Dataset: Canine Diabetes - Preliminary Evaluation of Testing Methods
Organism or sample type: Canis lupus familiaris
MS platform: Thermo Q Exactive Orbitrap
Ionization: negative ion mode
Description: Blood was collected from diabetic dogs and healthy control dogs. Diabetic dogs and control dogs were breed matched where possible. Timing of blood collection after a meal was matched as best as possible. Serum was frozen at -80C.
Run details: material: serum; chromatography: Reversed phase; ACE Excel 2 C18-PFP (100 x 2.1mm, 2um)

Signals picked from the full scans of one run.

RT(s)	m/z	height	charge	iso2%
961	99.9253	3.1e5	-	-
961	98.9389	2.1e5	-	-
962	220.8489	1.5e5	-	-
963	104.0252	7.9e4	-	-
963	117.0597	8.9e4	-	-
963	116.7959	9.0e4	-	-
964	824.5448	3.4e5	1	-
964	286.8409	9.0e4	-	-
965	116.9635	1.5e5	-	-
968	83.0246	4.2e5	-	-
968	90.0093	8.2e4	-	-
970	117.0603	1.2e5	1	-
970	205.9662	9.3e4	-	-
970	148.0517	9.3e4	-	-
970	116.7955	1.1e5	-	-
971	99.9254	3.5e5	-	-
972	80.9744	8.8e4	-	-
973	140.9861	2.0e5	-	-
973	429.1588	1.0e5	1	21
973	252.9032	1.0e5	-	-
973	379.1579	4.8e5	-	-
973	142.9290	4.0e5	-	-
973	99.9253	3.5e5	-	-
973	146.9658	1.0e5	-	-
973	347.2204	8.1e4	1	-
973	118.9234	2.0e5	-	-
973	325.2380	9.4e4	-	-
973	98.9389	2.8e5	-	-
973	148.0516	1.4e5	-	-
973	108.0203	9.7e4	-	-
973	186.0784	9.6e4	-	-
973	159.0674	9.0e4	-	-
973	125.9000	8.4e4	-	-
973	147.0674	8.3e4	-	-
973	162.9310	2.9e5	-	-
973	427.1633	2.6e5	1	-
973	380.1605	1.4e5	1	-
974	102.9324	2.7e5	-	-
975	90.0093	1.2e5	-	-
975	91.0297	1.1e5	-	-
975	107.0441	2.1e5	-	-
975	123.9019	1.3e5	-	-
975	171.0674	9.5e4	-	-
975	148.0516	9.2e4	-	-
975	159.0674	9.0e4	-	-
975	163.0625	1.5e5	-	-
975	205.9661	9.4e4	-	-
976	159.0674	9.1e4	-	-
978	185.9159	1.0e5	-	-
978	605.4055	2.0e5	1	13
978	116.7950	9.7e4	-	-
978	383.1895	8.2e4	-	-
978	90.0093	1.2e5	-	-
978	431.1945	9.3e4	-	-
979	99.9253	3.5e5	-	-
980	83.0246	6.2e5	-	-
980	122.0360	2.0e5	-	-
980	136.0514	1.7e5	-	-
980	90.0094	1.2e5	-	-
980	148.0516	1.2e5	-	-
980	159.0675	9.4e4	-	-
980	205.9662	9.2e4	-	-
980	104.0252	9.0e4	-	-
980	186.0784	8.4e4	-	-
980	150.0672	8.0e4	-	-
980	147.0673	7.9e4	-	-
980	116.9621	1.6e5	-	-
981	99.9253	3.1e5	-	-
981	98.9389	2.2e5	-	-
982	107.0441	2.1e5	-	-
982	132.0565	1.6e5	-	-
982	148.0516	1.1e5	-	-
982	90.0093	1.0e5	-	-
982	149.0466	8.1e4	-	-
982	145.0518	3.2e5	-	-
982	99.9254	3.2e5	-	-
982	157.0518	1.7e5	-	-
982	163.0625	1.6e5	-	-
982	171.0674	1.0e5	-	-
982	159.0675	9.3e4	-	-
984	99.9253	3.0e5	-	-
984	108.0202	9.2e4	-	-
984	117.0603	8.6e4	-	-
984	107.0250	7.8e4	-	-
984	90.0093	9.7e4	-	-
984	104.0251	8.6e4	-	-
984	116.7955	8.0e4	-	-
986	116.9622	1.5e5	-	-
986	99.9253	3.2e5	-	-
989	286.8409	9.1e4	-	-
991	163.0625	1.7e5	-	-
991	136.0514	1.4e5	-	-
991	132.0566	1.4e5	-	-
991	148.0516	1.0e5	-	-
991	112.9987	1.0e5	-	-
992	99.9254	3.2e5	-	-
993	116.9617	1.5e5	-	-
993	927.5250	8.2e4	-	-
995	90.0093	1.0e5	-	-
995	104.0251	7.9e4	-	-
995	856.6019	2.6e5	-	-
996	855.5949	5.6e5	-	-
996	203.9392	1.1e5	-	-
996	148.0516	9.2e4	-	-
998	117.0618	8.7e4	-	-
998	116.9619	1.7e5	-	-
999	926.5216	1.2e5	-	-
1001	313.0783	4.9e5	1	15
1001	99.9253	3.5e5	-	-
1001	655.1590	1.2e5	1	48
1002	116.7955	9.9e4	-	-
1002	117.0600	1.3e5	-	-
1005	99.9253	3.4e5	-	-
1005	116.9623	1.7e5	-	-
1005	922.4904	8.8e4	-	-
1005	851.5637	3.9e5	-	-
1005	98.9389	2.6e5	-	-
1006	852.5701	1.7e5	-	-
1006	112.9987	1.2e5	-	-
1006	117.0596	8.8e4	-	-
1006	116.7955	8.2e4	-	-
1007	902.5216	1.6e5	-	-
1007	116.8948	1.7e5	-	-
1009	137.8918	1.4e5	-	-
1009	762.5082	1.8e5	-	-
1010	141.9237	2.5e5	-	-
1010	763.5111	8.7e4	1	-
1011	182.8999	1.3e5	-	-
1011	833.6071	1.1e5	-	-
1011	99.9253	3.6e5	-	-
1011	98.9389	2.8e5	-	-
1011	90.9331	1.0e5	-	-
1011	148.9187	4.4e5	-	-
1012	171.8314	1.3e5	-	-
1012	169.8340	2.5e5	-	-
1012	167.8366	1.8e5	-	-
1012	176.8841	9.8e4	-	-
1012	161.9352	1.8e5	-	-
1013	903.5239	1.1e5	-	-
1013	99.9253	3.4e5	-	-
1013	898.5791	1.1e5	-	-
1014	87.0083	1.7e5	-	-
1014	100.9606	5.8e5	-	-
1014	118.9326	4.1e5	-	-
1014	119.9076	9.1e4	-	-
1015	174.8870	2.5e5	-	-
1015	194.9241	4.0e5	-	-
1015	91.0297	1.2e5	-	-
1015	92.0250	4.7e5	-	-
1015	213.0151	9.4e4	-	-
1015	138.8905	1.6e5	-	-
1016	117.0604	1.2e5	1	-
1016	112.9986	1.5e5	-	-
1016	116.7956	1.2e5	-	-
1016	148.9387	1.0e5	-	-
1016	128.8815	8.3e4	-	-
1016	163.8974	1.2e5	-	-
1016	820.5627	9.2e4	-	-
1017	136.8628	5.7e5	-	-
1017	159.9391	2.7e5	-	-
1017	99.9253	3.3e5	-	-
1017	162.9824	1.6e5	-	-
1017	121.9997	1.1e5	-	-
1017	129.9758	2.5e5	-	-
1018	80.9743	1.3e5	-	-
1018	117.0601	9.9e4	-	-
1018	149.9944	5.5e5	-	-
1019	194.9057	2.7e5	-	-
1019	112.9986	1.5e5	-	-
1019	113.9890	1.9e5	-	-
1020	800.5448	4.2e5	-	-
1020	99.9253	3.2e5	-	-
1020	92.0066	2.0e5	-	-
1020	178.8424	9.3e4	-	-
1020	832.6018	3.3e5	-	-
1020	802.5565	1.6e5	-	-
1021	88.0055	9.0e4	-	-
1021	160.0629	5.0e5	-	-
1021	188.0577	4.4e5	-	-
1021	163.0625	3.5e5	-	-
1021	165.0416	3.5e5	-	-
1021	176.0579	2.2e5	-	-
1021	173.0715	2.0e5	-	-
1021	148.0628	1.8e5	-	-
1021	173.0586	1.7e5	-	-
1021	171.0434	1.7e5	-	-
1021	162.0426	1.4e5	-	-
1021	126.0309	1.4e5	-	-
1021	140.0466	1.4e5	-	-
1021	190.0735	1.3e5	-	-
1021	187.0502	1.2e5	-	-
1021	187.0739	1.2e5	-	-
1021	113.0355	1.1e5	-	-
1021	210.0662	1.1e5	-	-
1021	160.0271	1.0e5	-	-
1021	201.0531	8.2e4	-	-
1021	174.0785	2.9e5	-	-
1021	185.0585	2.6e5	-	-
1021	135.0676	2.4e5	-	-
1021	175.0624	2.0e5	-	-
